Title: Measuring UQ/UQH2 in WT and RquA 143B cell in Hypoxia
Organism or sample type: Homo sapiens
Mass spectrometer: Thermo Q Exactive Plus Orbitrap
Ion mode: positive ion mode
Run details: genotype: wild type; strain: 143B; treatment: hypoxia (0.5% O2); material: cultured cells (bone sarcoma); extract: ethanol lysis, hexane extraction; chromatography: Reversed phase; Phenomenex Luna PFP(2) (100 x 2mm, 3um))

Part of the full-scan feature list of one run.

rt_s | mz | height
14 | 863.543 | 5.3e4
14 | 739.535 | 3.9e4
14 | 837.627 | 8.7e4
14 | 886.534 | 5.2e4
14 | 863.558 | 6.0e4
14 | 802.617 | 5.5e4
14 | 833.590 | 4.2e4
14 | 856.579 | 4.3e4
15 | 861.646 | 4.0e4
15 | 863.544 | 5.7e4
16 | 837.617 | 9.3e4
16 | 863.556 | 6.8e4
17 | 741.553 | 6.7e4
17 | 826.583 | 4.3e4
17 | 889.543 | 4.1e4
17 | 861.623 | 3.9e4
18 | 863.544 | 6.8e4
18 | 840.663 | 5.9e4
18 | 888.533 | 8.9e4
18 | 827.710 | 5.5e4
18 | 861.645 | 4.5e4
18 | 765.602 | 4.6e4
19 | 717.539 | 1.4e5
19 | 802.621 | 7.1e4
19 | 630.623 | 1.6e5
19 | 888.540 | 1.1e5
19 | 685.436 | 8.5e4
19 | 746.885 | 6.4e4
19 | 631.631 | 6.1e4
19 | 746.322 | 6.2e4
19 | 856.593 | 4.4e4
20 | 837.640 | 8.2e4
20 | 720.802 | 4.0e4
20 | 865.645 | 4.2e4
20 | 841.701 | 5.7e4
20 | 631.625 | 4.5e4
20 | 717.552 | 1.4e5
20 | 889.548 | 4.8e4
21 | 802.618 | 5.5e4
21 | 872.550 | 4.7e4
21 | 906.588 | 3.8e4
21 | 860.616 | 7.2e4
21 | 830.571 | 1.2e5
21 | 860.499 | 5.8e4
21 | 795.066 | 5.7e4
21 | 856.577 | 3.9e4
21 | 652.538 | 5.7e4
21 | 902.561 | 5.0e4
22 | 860.642 | 8.7e4
22 | 848.510 | 4.2e4
22 | 746.829 | 3.7e4
22 | 837.643 | 8.5e4
22 | 739.536 | 5.2e4
22 | 802.659 | 4.9e4
23 | 880.596 | 1.5e5
23 | 741.544 | 7.3e4
23 | 645.076 | 3.8e4
23 | 644.905 | 3.8e4
23 | 860.498 | 6.6e4
23 | 847.524 | 6.4e4
23 | 737.586 | 6.5e4
23 | 774.054 | 4.3e4
23 | 861.632 | 4.3e4
23 | 685.436 | 7.6e4
24 | 888.541 | 1.3e5
24 | 648.463 | 6.5e4
24 | 872.560 | 4.0e4
24 | 702.536 | 7.2e4
24 | 606.551 | 4.9e4
24 | 850.483 | 4.2e4
24 | 903.566 | 4.1e4
24 | 833.586 | 4.0e4
24 | 941.488 | 3.9e4
24 | 864.644 | 6.4e4
24 | 795.064 | 4.0e4
24 | 860.618 | 7.4e4
24 | 886.523 | 7.2e4
24 | 889.538 | 6.1e4
24 | 909.548 | 5.1e4
24 | 859.527 | 5.0e4
24 | 846.514 | 1.2e5
24 | 863.549 | 9.8e4
24 | 805.564 | 8.3e4
24 | 885.549 | 6.1e4
24 | 802.612 | 5.3e4
24 | 849.672 | 4.4e4
24 | 765.608 | 3.8e4
24 | 886.532 | 7.2e4
24 | 826.611 | 3.8e4
25 | 604.533 | 1.4e5
25 | 848.495 | 5.1e4
25 | 610.595 | 5.6e4
25 | 827.697 | 3.8e4
26 | 977.698 | 5.0e4
26 | 647.458 | 1.4e5
26 | 681.498 | 5.2e4
26 | 861.623 | 4.2e4
27 | 889.556 | 4.7e4
27 | 807.588 | 8.5e4
27 | 729.536 | 4.1e4
27 | 610.592 | 3.8e4
27 | 632.634 | 6.7e4
27 | 856.587 | 5.9e4
27 | 739.539 | 5.5e4
27 | 741.556 | 9.0e4
27 | 737.583 | 6.5e4
27 | 909.571 | 4.3e4
27 | 840.665 | 1.0e5
28 | 860.627 | 1.1e5
28 | 637.500 | 4.5e4
28 | 606.554 | 4.5e4
28 | 850.637 | 4.0e4
28 | 848.665 | 1.0e5
28 | 841.724 | 9.1e4
28 | 746.886 | 7.3e4
28 | 910.106 | 4.5e4
28 | 906.591 | 4.3e4
28 | 720.802 | 4.3e4
28 | 903.580 | 4.2e4
28 | 882.593 | 4.2e4
28 | 765.606 | 4.0e4
28 | 605.110 | 9.4e4
28 | 908.609 | 4.7e4
28 | 913.607 | 4.2e4
28 | 791.637 | 1.8e5
28 | 817.718 | 1.7e5
28 | 837.623 | 1.5e5
28 | 840.655 | 1.0e5
28 | 827.706 | 8.2e4
28 | 802.611 | 6.4e4
28 | 893.591 | 5.4e4
28 | 902.106 | 5.0e4
28 | 642.883 | 4.5e4
28 | 665.861 | 4.4e4
28 | 825.638 | 4.4e4
28 | 824.646 | 1.1e5
28 | 862.214 | 1.0e5
28 | 917.581 | 5.2e4
28 | 662.513 | 4.9e4
28 | 787.912 | 4.8e4
28 | 923.120 | 4.6e4
28 | 828.700 | 4.3e4
28 | 864.207 | 4.2e4
28 | 786.437 | 1.2e5
28 | 657.870 | 8.9e4
28 | 802.664 | 6.2e4
28 | 957.613 | 5.8e4
28 | 806.419 | 5.4e4
28 | 649.879 | 4.8e4
28 | 846.629 | 4.7e4
28 | 865.646 | 3.8e4
28 | 989.664 | 1.6e5
28 | 819.160 | 1.4e5
28 | 799.273 | 1.2e5
28 | 787.221 | 1.2e5
28 | 698.144 | 9.8e4
28 | 773.910 | 8.4e4
28 | 640.229 | 7.1e4
28 | 793.419 | 7.1e4
28 | 758.183 | 7.0e4
28 | 849.654 | 6.2e4
28 | 794.910 | 6.1e4
28 | 678.874 | 6.0e4
28 | 914.971 | 5.5e4
28 | 842.716 | 5.3e4
28 | 793.909 | 5.1e4
28 | 664.860 | 4.7e4
28 | 823.159 | 4.6e4
28 | 604.618 | 4.5e4
28 | 855.281 | 4.1e4
28 | 645.361 | 3.9e4
28 | 919.310 | 1.5e5
28 | 786.899 | 1.4e5
28 | 987.650 | 1.2e5
28 | 826.235 | 1.2e5
28 | 684.199 | 1.2e5
28 | 632.636 | 1.2e5
28 | 807.425 | 1.1e5
28 | 610.597 | 8.8e4
28 | 672.222 | 7.9e4
28 | 662.734 | 7.6e4
28 | 696.441 | 6.4e4
28 | 613.341 | 5.6e4
28 | 941.293 | 5.3e4
28 | 654.751 | 4.5e4
28 | 820.443 | 4.4e4
28 | 935.970 | 4.1e4
28 | 600.606 | 3.9e4
28 | 747.886 | 3.8e4
29 | 657.368 | 4.5e4
29 | 652.410 | 1.1e5
29 | 960.676 | 7.6e4
29 | 981.628 | 7.4e4
29 | 710.127 | 4.8e4
29 | 937.613 | 3.8e4
29 | 608.386 | 1.8e5
29 | 681.153 | 1.4e5
29 | 698.279 | 1.2e5
29 | 988.666 | 7.6e4
29 | 999.667 | 6.8e4
29 | 861.617 | 6.1e4
29 | 644.859 | 5.8e4
29 | 997.643 | 5.0e4
29 | 957.624 | 5.6e4
29 | 993.671 | 5.5e4
29 | 972.665 | 4.6e4
29 | 622.110 | 4.1e4
29 | 604.115 | 7.1e4
29 | 606.112 | 3.9e4
29 | 916.608 | 3.8e4
29 | 903.662 | 9.6e4
29 | 933.606 | 6.8e4
29 | 917.623 | 6.0e4
29 | 901.628 | 5.7e4
29 | 915.621 | 4.3e4
29 | 984.627 | 4.2e4
29 | 929.676 | 1.4e5
29 | 746.323 | 5.5e4
30 | 757.552 | 8.9e4
30 | 943.652 | 8.2e4
30 | 933.618 | 5.8e4
30 | 833.589 | 5.4e4
30 | 826.576 | 4.6e4
30 | 885.561 | 4.6e4
30 | 882.593 | 4.4e4
30 | 945.645 | 4.2e4
30 | 714.539 | 1.7e5
30 | 951.643 | 4.4e4
30 | 858.591 | 3.8e4
30 | 857.584 | 3.8e4
30 | 608.387 | 5.5e4
30 | 604.610 | 4.4e4
30 | 651.532 | 1.6e5
30 | 727.540 | 1.2e5
30 | 807.577 | 8.1e4
30 | 887.570 | 1.7e5
30 | 636.495 | 1.1e5
30 | 837.642 | 1.0e5
30 | 606.552 | 5.2e4
30 | 969.658 | 4.3e4
30 | 911.565 | 4.1e4
30 | 604.527 | 1.2e5
30 | 839.647 | 1.1e5
30 | 746.323 | 6.1e4
30 | 802.603 | 6.1e4
30 | 720.326 | 4.4e4
31 | 864.644 | 6.4e4
31 | 889.581 | 5.3e4
31 | 647.457 | 1.2e5
31 | 909.558 | 6.8e4
31 | 902.566 | 4.4e4
31 | 848.648 | 8.6e4
31 | 909.548 | 8.6e4
31 | 863.554 | 8.4e4
31 | 879.512 | 5.1e4
31 | 633.637 | 3.9e4
31 | 842.718 | 3.8e4
31 | 631.627 | 1.0e5
31 | 850.464 | 5.6e4
31 | 632.045 | 4.6e4
31 | 848.490 | 4.5e4
31 | 852.487 | 4.1e4
31 | 681.499 | 3.9e4
31 | 610.597 | 8.3e4
32 | 930.658 | 3.8e4
32 | 961.595 | 4.0e4
32 | 879.682 | 5.8e4
32 | 946.591 | 4.8e4
32 | 878.505 | 4.4e4
32 | 877.668 | 1.2e5
32 | 903.688 | 9.8e4
32 | 615.627 | 6.6e4
32 | 851.648 | 6.1e4
32 | 922.590 | 4.4e4
32 | 962.580 | 4.3e4
32 | 778.553 | 9.5e4
32 | 888.552 | 5.0e4
32 | 861.648 | 4.6e4
32 | 611.604 | 4.6e4
32 | 950.574 | 3.8e4
32 | 807.583 | 5.3e4
33 | 814.527 | 1.6e5
33 | 840.511 | 6.1e4
33 | 837.519 | 5.7e4
33 | 911.557 | 4.9e4
33 | 826.549 | 5.9e4
33 | 931.524 | 5.0e4
33 | 807.591 | 4.4e4
33 | 885.553 | 1.2e5
33 | 868.564 | 5.1e4
33 | 907.545 | 4.8e4
33 | 859.529 | 4.4e4
34 | 791.560 | 9.3e4
34 | 838.508 | 4.1e4
34 | 888.564 | 7.7e4
34 | 791.546 | 1.1e5
34 | 863.548 | 5.7e4
34 | 647.459 | 1.3e5
34 | 680.493 | 6.3e4
35 | 905.591 | 7.2e4
36 | 976.609 | 3.9e4
36 | 864.647 | 3.8e4
37 | 824.645 | 5.4e4
37 | 837.660 | 1.2e5
37 | 824.657 | 7.2e4
37 | 886.545 | 5.0e4
37 | 864.673 | 4.6e4
37 | 840.676 | 4.6e4
37 | 844.622 | 4.1e4
38 | 837.671 | 1.3e5
38 | 805.557 | 4.0e4
38 | 729.525 | 4.1e4
38 | 826.563 | 5.3e4
38 | 919.682 | 4.3e4
38 | 764.625 | 1.4e5
38 | 831.576 | 5.0e4
39 | 727.532 | 1.3e5
39 | 680.511 | 7.0e4
39 | 717.561 | 8.8e4
39 | 848.665 | 5.6e4
39 | 861.626 | 5.5e4
39 | 737.587 | 4.9e4
39 | 905.599 | 4.5e4
39 | 779.564 | 4.4e4
39 | 801.614 | 1.8e5
39 | 652.536 | 6.5e4
39 | 826.567 | 5.1e4
39 | 862.646 | 7.6e4
39 | 864.666 | 5.6e4
39 | 746.324 | 5.1e4
39 | 702.539 | 4.8e4
39 | 827.702 | 4.4e4
40 | 838.645 | 1.7e5
40 | 778.566 | 9.8e4
40 | 805.556 | 4.2e4
40 | 919.691 | 1.6e5
40 | 891.659 | 1.5e5
40 | 849.653 | 8.9e4
40 | 865.651 | 7.4e4
40 | 917.673 | 7.3e4
40 | 852.654 | 6.0e4
40 | 861.624 | 5.6e4
40 | 863.633 | 4.5e4
41 | 994.661 | 5.0e4
41 | 727.526 | 1.6e5
41 | 827.555 | 5.5e4
41 | 923.625 | 4.3e4
41 | 842.588 | 4.8e4
41 | 839.669 | 4.9e4
41 | 922.631 | 4.0e4
41 | 868.551 | 8.6e4
41 | 945.589 | 4.1e4
41 | 858.609 | 6.6e4
41 | 905.582 | 6.5e4
41 | 841.540 | 4.3e4
41 | 828.560 | 5.7e4
41 | 869.565 | 4.3e4
42 | 755.546 | 1.5e5
42 | 885.547 | 1.2e5
42 | 826.544 | 1.1e5
42 | 840.518 | 8.2e4
42 | 880.603 | 6.2e4
42 | 764.524 | 6.1e4
42 | 790.093 | 5.8e4
42 | 765.533 | 5.2e4
42 | 870.538 | 4.3e4
42 | 854.563 | 4.2e4
42 | 856.592 | 1.2e5
42 | 886.578 | 8.0e4
42 | 908.526 | 7.0e4
42 | 776.079 | 6.1e4
42 | 921.655 | 6.1e4
42 | 803.546 | 5.7e4
42 | 935.622 | 5.5e4
42 | 963.665 | 4.5e4
42 | 623.317 | 3.7e4
42 | 874.552 | 6.6e4
42 | 895.619 | 4.6e4
42 | 884.601 | 4.5e4
42 | 764.538 | 6.3e4
42 | 945.557 | 4.8e4
42 | 601.084 | 9.8e4
42 | 864.565 | 9.0e4
42 | 669.067 | 8.0e4
42 | 844.628 | 7.5e4
42 | 862.607 | 6.7e4
42 | 737.060 | 5.8e4
42 | 865.579 | 4.8e4
42 | 631.914 | 4.1e4
42 | 845.615 | 3.8e4
42 | 838.545 | 7.6e4
42 | 853.566 | 7.5e4
42 | 902.584 | 7.2e4
42 | 805.043 | 5.6e4
42 | 696.010 | 4.5e4
42 | 926.552 | 3.9e4
42 | 777.919 | 1.2e5
42 | 947.570 | 8.5e4
42 | 858.578 | 7.4e4
42 | 900.566 | 5.3e4
